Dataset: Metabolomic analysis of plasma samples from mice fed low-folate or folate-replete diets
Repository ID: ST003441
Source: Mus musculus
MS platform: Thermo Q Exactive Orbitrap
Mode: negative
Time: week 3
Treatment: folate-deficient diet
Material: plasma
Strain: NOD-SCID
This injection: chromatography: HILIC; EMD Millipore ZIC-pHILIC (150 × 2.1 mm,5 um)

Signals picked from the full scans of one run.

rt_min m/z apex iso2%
8.72 282.034 1.2e6 -
8.72 130.890 1.2e6 36
8.72 128.892 1.0e6 -
8.72 471.080 7.1e5 -
8.72 196.065 5.9e5 -
8.74 250.094 1.1e6 -
8.74 160.062 5.5e5 -
8.76 98.967 6.0e5 -
8.76 118.051 5.3e5 -
8.78 280.104 2.0e6 -
8.78 96.970 1.6e6 -
8.78 128.036 1.0e6 -
8.80 215.033 1.6e8 34
8.80 89.025 5.1e6 -
8.80 113.025 1.1e6 -
8.80 129.020 5.1e5 -
8.83 132.868 2.7e6 -
8.87 118.051 4.5e6 -
8.89 323.080 7.7e5 -
8.89 71.014 7.6e5 -
8.91 242.080 1.0e6 -
8.91 292.073 6.8e5 -
8.91 217.037 6.2e5 -
8.93 154.063 1.7e7 1
8.93 318.097 5.4e5 -
8.95 366.110 7.6e6 -
8.95 163.074 6.5e6 -
8.95 88.040 4.5e6 -
8.95 113.025 2.2e6 -
8.95 171.007 1.3e6 -
8.97 367.106 3.0e7 -
8.97 130.062 1.9e6 -
8.97 85.030 5.9e5 -
8.99 310.126 7.6e5 -
9.01 195.052 9.4e6 1
9.01 383.101 3.0e6 3
9.01 382.105 7.5e5 -
9.01 130.051 6.2e5 -
9.03 88.041 7.1e6 -
9.03 132.868 1.8e6 -
